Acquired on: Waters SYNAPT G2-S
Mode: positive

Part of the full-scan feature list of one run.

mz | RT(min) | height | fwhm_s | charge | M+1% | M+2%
119.0178 | 1.05 | 6.0e2 | 24 | - | - | -
140.9870 | 1.05 | 4.2e2 | 28 | - | - | -
215.1028 | 1.11 | 2.4e3 | 20 | - | - | -
207.9682 | 1.11 | 2.2e3 | 15 | - | - | -
298.5692 | 1.11 | 2.1e3 | 25 | 2 | 31 | -
261.1444 | 1.11 | 1.9e3 | 20 | - | - | -
275.5662 | 1.11 | 1.7e3 | 25 | - | - | -
359.2029 | 1.11 | 1.6e3 | 24 | - | - | -
275.9927 | 1.11 | 1.3e3 | 53 | - | - | -
241.0135 | 1.11 | 1.1e3 | 15 | - | - | -
190.9870 | 1.11 | 1.1e3 | 15 | - | - | -
300.0030 | 1.11 | 1.1e3 | 15 | - | - | -
226.0445 | 1.11 | 1.1e3 | 24 | - | - | -
236.9923 | 1.11 | 1.0e3 | 29 | - | - | -
135.0032 | 1.11 | 9.6e2 | 15 | - | - | -
121.0648 | 1.11 | 9.5e2 | 20 | - | - | -
197.0048 | 1.11 | 9.3e2 | 20 | - | - | -
177.0337 | 1.11 | 9.2e2 | 15 | - | - | -
242.5622 | 1.11 | 8.6e2 | 20 | - | - | -
213.1239 | 1.11 | 8.0e2 | 28 | - | - | -
138.9708 | 1.11 | 7.7e2 | 20 | - | - | -
412.0138 | 1.11 | 5.0e2 | 33 | - | - | -
170.0119 | 1.11 | 5.0e2 | 24 | - | - | -
153.9112 | 1.11 | 4.8e2 | 15 | - | - | -
301.9396 | 1.11 | 4.4e2 | 15 | - | - | -
239.9387 | 1.11 | 4.3e2 | 32 | - | - | -
169.9663 | 1.11 | 4.2e2 | 57 | - | - | -
206.9793 | 1.11 | 4.2e2 | 32 | - | - | -
225.9669 | 1.19 | 2.2e3 | 17 | - | - | -
298.9951 | 1.19 | 1.9e3 | 17 | - | - | -
240.1085 | 1.19 | 1.6e3 | 17 | - | - | -
239.9806 | 1.19 | 1.6e3 | 20 | - | - | -
358.0087 | 1.19 | 1.5e3 | 17 | - | - | -
289.0395 | 1.19 | 1.5e3 | 24 | - | - | -
300.9957 | 1.19 | 1.3e3 | 17 | - | - | -
326.0548 | 1.19 | 1.1e3 | 20 | - | - | -
245.0606 | 1.19 | 1.1e3 | 32 | - | - | -
124.0398 | 1.19 | 1.1e3 | 42 | - | - | -
126.9481 | 1.19 | 9.3e2 | 28 | - | - | -
135.0164 | 1.19 | 9.1e2 | 25 | - | - | -
269.5668 | 1.19 | 9.0e2 | 20 | - | - | -
238.0933 | 1.19 | 6.8e2 | 28 | - | - | -
251.9825 | 1.19 | 6.6e2 | 21 | - | - | -
211.9435 | 1.19 | 6.3e2 | 40 | - | - | -
207.9810 | 1.19 | 6.3e2 | 17 | - | - | -
209.9807 | 1.19 | 6.3e2 | 24 | - | - | -
133.0499 | 1.19 | 6.3e2 | 37 | - | - | -
231.0433 | 1.19 | 5.4e2 | 25 | - | - | -
284.0824 | 1.19 | 5.3e2 | 24 | - | - | -
261.0263 | 1.33 | 7.3e2 | 25 | - | - | -
276.1447 | 1.38 | 2.0e3 | 15 | - | - | -
157.9658 | 1.38 | 1.6e3 | 20 | - | - | -
203.9711 | 1.38 | 1.2e3 | 20 | - | - | -
124.9919 | 1.38 | 1.0e3 | 28 | - | - | -
143.9504 | 1.38 | 9.9e2 | 20 | - | - | -
247.0483 | 1.38 | 9.0e2 | 24 | - | - | -
131.9506 | 1.38 | 8.9e2 | 50 | - | - | -
113.9764 | 1.38 | 7.4e2 | 28 | - | - | -
155.9736 | 1.38 | 7.4e2 | 44 | - | - | -
326.0474 | 1.38 | 7.0e2 | 15 | - | - | -
182.0583 | 1.38 | 6.5e2 | 41 | - | - | -
114.9477 | 1.38 | 5.8e2 | 32 | - | - | -
220.0004 | 1.38 | 3.0e2 | 28 | - | - | -
153.0665 | 1.46 | 2.2e3 | 37 | - | - | -
253.9531 | 1.46 | 8.9e2 | 20 | - | - | -
144.9813 | 1.46 | 5.6e2 | 52 | - | - | -
235.9433 | 1.46 | 5.5e2 | 37 | - | - | -
198.9698 | 1.46 | 4.9e2 | 40 | - | - | -
247.0120 | 1.46 | 4.4e2 | 15 | - | - | -
141.9714 | 1.46 | 4.3e2 | 17 | - | - | -
100.9322 | 1.46 | 3.9e2 | 40 | - | - | -
185.9257 | 1.46 | 3.1e2 | 28 | - | - | -
208.9758 | 1.52 | 2.5e3 | 20 | - | - | -
284.0984 | 1.52 | 2.0e3 | 12 | - | - | -
154.0498 | 1.52 | 1.9e3 | 20 | - | - | -
176.0377 | 1.52 | 1.8e3 | 20 | - | - | -
193.0031 | 1.52 | 1.8e3 | 17 | - | - | -
411.0809 | 1.52 | 1.8e3 | 17 | - | - | -
236.9707 | 1.52 | 1.3e3 | 15 | - | - | -
122.0235 | 1.52 | 1.2e3 | 17 | - | - | -
192.9796 | 1.52 | 1.2e3 | 15 | - | - | -
253.9723 | 1.52 | 1.1e3 | 15 | - | - | -
190.9650 | 1.52 | 1.0e3 | 20 | - | - | -
221.9835 | 1.52 | 9.6e2 | 15 | - | - | -
231.9914 | 1.52 | 8.8e2 | 17 | - | - | -
279.0395 | 1.52 | 8.6e2 | 20 | - | - | -
429.0525 | 1.52 | 7.9e2 | 17 | - | - | -
417.9855 | 1.52 | 4.7e2 | 20 | - | - | -
306.0800 | 1.58 | 1.6e3 | 20 | - | - | -
138.0296 | 1.58 | 6.4e2 | 15 | - | - | -
274.9211 | 1.58 | 5.7e2 | 24 | - | - | -
140.9928 | 1.58 | 4.2e2 | 53 | - | - | -
139.9560 | 1.58 | 4.0e2 | 65 | - | - | -
159.9561 | 1.58 | 4.0e2 | 32 | - | - | -
431.1398 | 1.66 | 1.1e3 | 17 | - | - | -
381.0740 | 1.66 | 7.0e2 | 41 | - | - | -
209.9402 | 1.66 | 6.2e2 | 48 | - | - | -
149.9071 | 1.66 | 5.5e2 | 53 | - | - | -
101.9648 | 1.66 | 5.2e2 | 20 | - | - | -
143.0016 | 1.72 | 1.2e3 | 25 | - | - | -
223.9069 | 1.72 | 5.5e2 | 37 | - | - | -
218.8679 | 1.72 | 3.3e2 | 17 | - | - | -
115.0546 | 1.80 | 1.7e3 | 49 | - | - | -
194.1174 | 1.80 | 1.6e3 | 21 | - | - | -
162.0587 | 1.80 | 9.3e2 | 12 | - | - | -
179.9169 | 1.80 | 8.2e2 | 37 | - | - | -
150.9146 | 1.80 | 7.1e2 | 48 | - | - | -
101.9405 | 1.80 | 4.4e2 | 37 | - | - | -
243.8850 | 1.80 | 4.0e2 | 17 | - | - | -
213.9228 | 1.80 | 3.6e2 | 24 | - | - | -
227.0796 | 1.86 | 2.1e3 | 24 | - | - | -
310.1747 | 1.86 | 1.3e3 | 29 | - | - | -
227.8839 | 1.86 | 6.6e2 | 28 | - | - | -
188.9363 | 1.86 | 3.3e2 | 37 | - | - | -
117.0575 | 1.94 | 2.5e3 | 49 | - | - | -
184.0964 | 1.94 | 1.5e3 | 32 | - | - | -
127.0331 | 1.94 | 1.2e3 | 20 | - | - | -
421.2185 | 2.06 | 2.3e3 | 12 | - | - | -
326.2073 | 2.06 | 1.9e3 | 16 | - | - | -
688.1535 | 2.06 | 1.0e3 | 20 | - | - | -
213.1233 | 2.06 | 9.5e2 | 37 | - | - | -
601.3348 | 2.06 | 9.2e2 | 20 | - | - | -
149.0732 | 2.06 | 8.8e2 | 34 | - | - | -
544.2873 | 2.06 | 6.5e2 | 32 | - | - | -
152.9878 | 2.06 | 4.9e2 | 29 | - | - | -
360.2001 | 2.14 | 1.8e3 | 25 | - | - | -
205.0971 | 2.14 | 1.7e3 | 32 | - | - | -
363.2164 | 2.14 | 1.5e3 | 20 | - | - | -
359.1010 | 2.14 | 1.5e3 | 29 | - | - | -
130.0655 | 2.14 | 1.4e3 | 32 | - | - | -
303.1414 | 2.14 | 1.0e3 | 37 | - | - | -
379.2117 | 2.14 | 1.0e3 | 22 | - | - | -
345.2063 | 2.14 | 9.9e2 | 29 | - | - | -
414.2687 | 2.14 | 8.0e2 | 57 | - | - | -
403.2133 | 2.14 | 7.5e2 | 34 | - | - | -
155.0824 | 2.14 | 6.7e2 | 37 | - | - | -
514.2842 | 2.20 | 2.4e3 | 22 | - | - | -
223.4873 | 2.20 | 1.6e3 | 17 | - | - | -
225.1101 | 2.20 | 1.3e3 | 29 | - | - | -
373.2085 | 2.20 | 1.3e3 | 13 | - | - | -
136.0759 | 2.20 | 1.1e3 | 32 | - | - | -
114.9641 | 2.20 | 7.2e2 | 77 | - | - | -
486.2900 | 2.20 | 6.5e2 | 20 | - | - | -
123.1172 | 2.20 | 6.4e2 | 37 | - | - | -
187.1089 | 2.20 | 5.2e2 | 29 | - | - | -
184.0743 | 2.20 | 4.5e2 | 41 | - | - | -
177.1125 | 2.28 | 2.0e3 | 37 | - | - | -
361.2001 | 2.28 | 1.3e3 | 32 | - | - | -
183.0781 | 2.28 | 1.3e3 | 20 | - | - | -
456.2804 | 2.28 | 6.1e2 | 25 | - | - | -
453.2295 | 2.34 | 2.1e3 | 25 | - | - | -
182.0794 | 2.34 | 1.1e3 | 17 | - | - | -
223.0927 | 2.34 | 7.8e2 | 34 | - | - | -
270.9057 | 2.34 | 4.5e2 | 25 | - | - | -
360.1913 | 2.42 | 7.7e2 | 15 | - | - | -
113.9862 | 2.42 | 7.5e2 | 29 | - | - | -
221.0779 | 2.42 | 4.0e2 | 37 | - | - | -
171.0991 | 2.48 | 1.5e3 | 17 | - | - | -
234.1484 | 2.48 | 1.4e3 | 37 | - | - | -
467.1873 | 2.48 | 8.1e2 | 17 | - | - | -
101.9398 | 2.48 | 5.9e2 | 69 | - | - | -
119.0872 | 2.48 | 5.1e2 | 52 | - | - | -
239.0896 | 2.54 | 9.8e2 | 25 | - | - | -
391.1921 | 2.54 | 9.7e2 | 36 | - | - | -
182.9620 | 2.54 | 4.7e2 | 57 | - | - | -
267.1317 | 2.67 | 1.7e3 | 12 | - | - | -
585.3075 | 2.67 | 1.0e3 | 20 | - | - | -
199.0936 | 2.67 | 6.1e2 | 20 | - | - | -
342.2375 | 2.75 | 1.9e3 | 17 | - | - | -
379.2101 | 2.75 | 1.3e3 | 17 | - | - | -
347.1663 | 2.75 | 8.6e2 | 49 | - | - | -
144.9922 | 2.75 | 5.0e2 | 62 | - | - | -
377.1790 | 2.75 | 4.7e2 | 32 | - | - | -
329.2101 | 2.81 | 1.4e3 | 69 | - | - | -
405.2221 | 2.81 | 1.0e3 | 25 | - | - | -
187.1267 | 2.81 | 5.0e2 | 33 | - | - | -
265.1044 | 2.81 | 3.6e2 | 52 | - | - | -
271.1138 | 2.81 | 3.5e2 | 60 | - | - | -
116.9639 | 2.81 | 3.2e2 | 32 | - | - | -
326.1604 | 2.89 | 1.0e3 | 15 | - | - | -
629.3326 | 2.89 | 9.4e2 | 20 | - | - | -
266.9145 | 2.89 | 7.3e2 | 73 | - | - | -
734.3872 | 2.89 | 6.1e2 | 20 | - | - | -
193.0840 | 2.89 | 5.5e2 | 49 | - | - | -
311.1998 | 2.89 | 5.4e2 | 20 | - | - | -
745.3706 | 2.89 | 3.7e2 | 25 | - | - | -
220.9340 | 2.89 | 3.0e2 | 20 | - | - | -
105.9628 | 2.89 | 2.3e2 | 37 | - | - | -
303.1766 | 2.95 | 1.0e3 | 24 | - | - | -
784.3966 | 2.95 | 5.0e2 | 32 | - | - | -
650.9970 | 2.95 | 4.9e2 | 20 | - | - | -
193.9307 | 2.95 | 4.7e2 | 85 | - | - | -
429.2690 | 2.95 | 4.2e2 | 20 | - | - | -
690.3402 | 2.95 | 3.9e2 | 40 | - | - | -
583.2918 | 3.01 | 1.5e3 | 24 | - | - | -
207.0996 | 3.01 | 1.4e3 | 24 | - | - | -
267.1695 | 3.01 | 7.3e2 | 20 | - | - | -
439.2893 | 3.01 | 6.8e2 | 20 | - | - | -
125.9646 | 3.01 | 4.2e2 | 28 | - | - | -
113.9403 | 3.01 | 4.1e2 | 81 | - | - | -
185.9276 | 3.01 | 3.8e2 | 53 | - | - | -
331.8831 | 3.01 | 3.4e2 | 40 | - | - | -
201.0737 | 3.01 | 3.2e2 | 33 | - | - | -
219.8975 | 3.01 | 3.0e2 | 33 | - | - | -
128.9706 | 3.01 | 2.8e2 | 25 | - | - | -
310.9340 | 3.01 | 2.6e2 | 33 | - | - | -
143.0943 | 3.09 | 1.3e3 | 20 | - | - | -
111.9684 | 3.09 | 9.2e2 | 232 | - | - | -
348.1741 | 3.09 | 9.0e2 | 20 | - | - | -
331.2251 | 3.09 | 8.5e2 | 37 | - | - | -
214.9175 | 3.09 | 8.0e2 | 165 | - | - | -
308.0888 | 3.09 | 5.1e2 | 57 | - | - | -
280.0983 | 3.09 | 3.9e2 | 35 | - | - | -
124.0875 | 3.09 | 3.8e2 | 28 | - | - | -
253.1055 | 3.09 | 3.8e2 | 25 | - | - | -
149.9268 | 3.09 | 2.7e2 | 28 | - | - | -
421.2386 | 3.15 | 1.4e3 | 17 | - | - | -
191.9322 | 3.15 | 6.6e2 | 40 | - | - | -
307.0828 | 3.15 | 4.3e2 | 77 | - | - | -
251.9026 | 3.15 | 4.2e2 | 28 | - | - | -
206.9486 | 3.15 | 3.5e2 | 37 | - | - | -
149.0234 | 3.15 | 3.5e2 | 178 | - | - | -
335.1234 | 3.15 | 3.4e2 | 81 | - | - | -
234.8625 | 3.15 | 2.8e2 | 48 | - | - | -
178.1228 | 3.15 | 2.5e2 | 32 | - | - | -
437.2339 | 3.23 | 1.1e3 | 32 | - | - | -
247.8896 | 3.23 | 3.9e2 | 53 | - | - | -
142.9858 | 3.23 | 3.2e2 | 68 | - | - | -
385.8415 | 3.23 | 2.9e2 | 21 | - | - | -
221.0740 | 3.29 | 2.0e3 | 17 | - | - | -
150.9140 | 3.29 | 7.6e2 | 81 | - | - | -
173.9307 | 3.29 | 5.8e2 | 181 | - | - | -
215.8891 | 3.29 | 5.0e2 | 81 | - | - | -
288.9215 | 3.29 | 4.7e2 | 93 | - | - | -
177.1271 | 3.29 | 3.0e2 | 45 | - | - | -
370.1869 | 3.37 | 7.3e2 | 20 | - | - | -
391.4944 | 3.37 | 6.1e2 | 28 | - | - | -
287.9177 | 3.37 | 5.3e2 | 40 | - | - | -
125.9726 | 3.37 | 4.0e2 | 33 | - | - | -
271.1509 | 3.42 | 1.1e3 | 20 | - | - | -
521.6547 | 3.42 | 7.4e2 | 20 | - | - | -
263.1290 | 3.48 | 1.2e3 | 15 | - | - | -
196.9126 | 3.48 | 9.5e2 | 113 | - | - | -
567.2978 | 3.48 | 7.1e2 | 24 | - | - | -
391.7418 | 3.48 | 5.5e2 | 33 | - | - | -
116.9708 | 3.48 | 5.1e2 | 28 | - | - | -
127.9776 | 3.48 | 3.8e2 | 90 | - | - | -
275.8907 | 3.48 | 2.4e2 | 45 | - | - | -
391.2287 | 3.56 | 1.0e3 | 17 | - | - | -
301.0753 | 3.56 | 9.1e2 | 33 | - | - | -
209.1149 | 3.56 | 6.0e2 | 48 | - | - | -
158.0972 | 3.56 | 4.4e2 | 52 | - | - | -
125.9636 | 3.56 | 3.4e2 | 40 | - | - | -
192.9308 | 3.62 | 6.3e2 | 149 | - | - | -
152.9224 | 3.62 | 3.5e2 | 89 | - | - | -
521.9891 | 3.62 | 2.8e2 | 20 | - | - | -
253.1438 | 3.62 | 2.5e2 | 20 | - | - | -
164.0403 | 3.70 | 2.4e3 | 13 | - | - | -
243.1208 | 3.70 | 1.5e3 | 21 | - | - | -
223.9070 | 3.70 | 8.9e2 | 170 | - | - | -
138.9641 | 3.70 | 7.9e2 | 25 | - | - | -
237.9370 | 3.70 | 6.2e2 | 81 | - | - | -
119.0887 | 3.70 | 3.9e2 | 48 | - | - | -
310.9372 | 3.70 | 3.5e2 | 36 | - | - | -
245.0981 | 3.70 | 3.3e2 | 70 | - | - | -
392.1995 | 3.70 | 2.9e2 | 33 | - | - | -
104.9554 | 3.70 | 2.5e2 | 28 | - | - | -
210.1159 | 3.76 | 1.3e3 | 28 | - | - | -
405.2233 | 3.76 | 4.8e2 | 28 | - | - | -
221.0784 | 3.76 | 4.1e2 | 20 | - | - | -
171.0997 | 3.76 | 3.8e2 | 105 | - | - | -
185.8842 | 3.76 | 3.3e2 | 61 | - | - | -
128.9512 | 3.76 | 2.9e2 | 40 | - | - | -
154.9910 | 3.76 | 2.8e2 | 17 | - | - | -
105.0701 | 3.76 | 2.2e2 | 28 | - | - | -
139.9630 | 3.76 | 2.1e2 | 40 | - | - | -
481.2597 | 3.84 | 2.4e3 | 52 | - | - | -
133.0860 | 3.84 | 2.1e3 | 12 | - | - | -
613.3364 | 3.84 | 1.7e3 | 23 | - | - | -
777.9290 | 3.84 | 7.7e2 | 25 | - | - | -
357.8411 | 3.84 | 6.8e2 | 113 | - | - | -
285.8811 | 3.84 | 4.8e2 | 33 | - | - | -
207.0990 | 3.84 | 4.2e2 | 53 | - | - | -
288.8618 | 3.84 | 4.2e2 | 28 | - | - | -
313.8825 | 3.84 | 4.0e2 | 116 | - | - | -
195.1215 | 3.84 | 2.6e2 | 28 | - | - | -
215.0886 | 3.84 | 2.2e2 | 23 | - | - | -
116.9748 | 3.90 | 7.1e2 | 191 | - | - | -
611.3240 | 3.90 | 5.8e2 | 48 | - | - | -
196.8862 | 3.90 | 5.6e2 | 181 | - | - | -
165.9225 | 3.90 | 1.9e2 | 28 | - | - | -
124.9562 | 3.95 | 8.3e2 | 104 | - | - | -
201.0728 | 3.95 | 3.9e2 | 48 | - | - | -
193.9363 | 3.95 | 3.9e2 | 23 | - | - | -
193.9488 | 3.95 | 2.8e2 | 48 | - | - | -
145.9810 | 3.95 | 2.0e2 | 16 | - | - | -
777.4253 | 4.03 | 7.6e2 | 28 | - | - | -
414.2121 | 4.03 | 6.8e2 | 16 | - | - | -
266.9164 | 4.03 | 6.3e2 | 40 | - | - | -
435.2557 | 4.03 | 4.8e2 | 35 | - | - | -
210.9399 | 4.03 | 4.5e2 | 36 | - | - | -
221.1620 | 4.03 | 3.8e2 | 63 | - | - | -
135.0443 | 4.03 | 3.7e2 | 113 | - | - | -
130.0079 | 4.03 | 3.6e2 | 36 | - | - | -
187.1258 | 4.03 | 3.5e2 | 113 | - | - | -
186.1086 | 4.03 | 2.3e2 | 45 | - | - | -
181.9329 | 4.09 | 1.6e3 | 248 | - | - | -
286.9202 | 4.09 | 1.4e3 | 205 | - | - | -
230.8899 | 4.09 | 4.5e2 | 97 | - | - | -
105.9633 | 4.09 | 3.4e2 | 48 | - | - | -
251.9051 | 4.09 | 3.3e2 | 28 | - | - | -
116.9629 | 4.09 | 3.1e2 | 48 | - | - | -
158.0031 | 4.09 | 3.1e2 | 80 | - | - | -
165.9913 | 4.09 | 2.8e2 | 56 | - | - | -
168.9249 | 4.09 | 2.3e2 | 20 | - | - | -
121.9576 | 4.09 | 2.0e2 | 33 | - | - | -
133.0860 | 4.17 | 1.6e3 | 13 | - | - | -
118.0660 | 4.17 | 4.7e2 | 40 | - | - | -
262.8567 | 4.17 | 4.4e2 | 60 | - | - | -
142.9907 | 4.17 | 4.2e2 | 49 | - | - | -
391.4941 | 4.17 | 3.9e2 | 56 | - | - | -
124.0869 | 4.17 | 3.6e2 | 101 | - | - | -
296.9038 | 4.17 | 3.0e2 | 73 | - | - | -
187.9239 | 4.17 | 2.9e2 | 28 | - | - | -
214.8934 | 4.17 | 2.7e2 | 84 | - | - | -
232.8910 | 4.17 | 2.6e2 | 20 | - | - | -
613.3367 | 4.23 | 1.7e3 | 20 | 1 | 28 | -
530.2761 | 4.23 | 8.0e2 | 17 | - | - | -
149.9069 | 4.23 | 7.6e2 | 56 | - | - | -
234.9426 | 4.23 | 4.2e2 | 23 | - | - | -
381.0821 | 4.23 | 3.2e2 | 28 | - | - | -
204.1373 | 4.23 | 2.4e2 | 40 | - | - | -
199.9425 | 4.23 | 2.4e2 | 28 | - | - | -
142.9665 | 4.31 | 1.5e3 | 273 | - | - | -
755.1147 | 4.31 | 1.4e3 | 15 | - | - | -
102.0133 | 4.31 | 1.1e3 | 235 | - | - | -
102.9546 | 4.31 | 7.2e2 | 226 | - | - | -
217.8599 | 4.31 | 5.0e2 | 68 | - | - | -
219.8973 | 4.31 | 3.8e2 | 137 | - | - | -
178.1231 | 4.31 | 3.2e2 | 48 | - | - | -
149.9276 | 4.31 | 2.9e2 | 45 | - | - | -
194.9271 | 4.31 | 2.4e2 | 40 | - | - | -
755.3673 | 4.37 | 1.9e3 | 23 | 2 | 58 | -
279.8636 | 4.37 | 6.9e2 | 141 | - | - | -
307.8607 | 4.37 | 6.7e2 | 146 | - | - | -
101.9645 | 4.37 | 5.1e2 | 218 | - | - | -
182.9620 | 4.37 | 5.1e2 | 133 | - | - | -
339.1711 | 4.37 | 4.4e2 | 43 | - | - | -
181.9864 | 4.37 | 4.1e2 | 89 | - | - | -
260.8874 | 4.37 | 3.2e2 | 35 | - | - | -
215.0880 | 4.37 | 3.0e2 | 23 | - | - | -
248.9026 | 4.37 | 3.0e2 | 81 | - | - | -
759.3977 | 4.37 | 2.8e2 | 20 | - | - | -
154.9672 | 4.37 | 2.4e2 | 45 | - | - | -
165.0485 | 4.42 | 4.1e2 | 36 | - | - | -
292.8588 | 4.42 | 3.5e2 | 72 | - | - | -
149.9536 | 4.42 | 2.8e2 | 40 | - | - | -
237.1094 | 4.50 | 1.8e3 | 13 | - | - | -
257.1360 | 4.50 | 1.6e3 | 20 | - | - | -
222.9592 | 4.50 | 7.7e2 | 190 | - | - | -
179.1071 | 4.50 | 4.9e2 | 25 | - | - | -
110.0091 | 4.50 | 4.7e2 | 109 | - | - | -
100.9323 | 4.50 | 3.7e2 | 36 | - | - | -
301.1423 | 4.50 | 3.1e2 | 60 | - | - | -
114.9713 | 4.56 | 1.7e3 | 210 | - | - | -
150.9144 | 4.56 | 7.8e2 | 98 | - | - | -
125.9638 | 4.56 | 4.3e2 | 48 | - | - | -
110.9613 | 4.56 | 3.3e2 | 53 | - | - | -
391.7419 | 4.56 | 3.2e2 | 33 | - | - | -
133.9751 | 4.56 | 3.0e2 | 89 | - | - | -
308.8669 | 4.64 | 4.8e2 | 20 | - | - | -
331.8859 | 4.64 | 3.7e2 | 43 | - | - | -
236.1667 | 4.64 | 2.7e2 | 40 | - | - | -
112.9785 | 4.64 | 2.4e2 | 60 | - | - | -
209.9281 | 4.70 | 1.7e3 | 158 | - | - | -
613.3404 | 4.70 | 1.0e3 | 16 | - | - | -
159.9573 | 4.70 | 8.1e2 | 156 | - | - | -
143.9808 | 4.70 | 6.5e2 | 20 | - | - | -
370.2341 | 4.70 | 3.9e2 | 21 | - | - | -
258.8857 | 4.70 | 3.7e2 | 144 | - | - | -
115.9788 | 4.70 | 3.1e2 | 105 | - | - | -
613.3311 | 4.78 | 1.4e3 | 23 | - | - | -
114.9642 | 4.78 | 6.1e2 | 121 | - | - | -
428.2299 | 4.78 | 5.5e2 | 12 | - | - | -
365.1075 | 4.78 | 5.0e2 | 68 | - | - | -
536.2629 | 4.78 | 3.3e2 | 20 | - | - | -
168.9262 | 4.78 | 2.3e2 | 33 | - | - | -
140.9937 | 4.83 | 6.8e2 | 93 | - | - | -
514.2816 | 4.83 | 6.2e2 | 33 | - | - | -
234.8624 | 4.83 | 3.6e2 | 43 | - | - | -
145.9544 | 4.83 | 2.6e2 | 60 | - | - | -
145.9297 | 4.83 | 2.6e2 | 84 | - | - | -
228.8865 | 4.83 | 2.5e2 | 23 | - | - | -
389.8127 | 4.83 | 2.0e2 | 48 | - | - | -
184.8853 | 4.89 | 1.8e3 | 247 | 1 | 20 | -
197.9157 | 4.89 | 1.0e3 | 206 | - | - | -
179.9171 | 4.89 | 9.2e2 | 93 | - | - | -
237.9336 | 4.89 | 6.7e2 | 81 | - | - | -
179.9903 | 4.89 | 5.9e2 | 121 | - | - | -
253.1404 | 4.89 | 4.5e2 | 25 | - | - | -
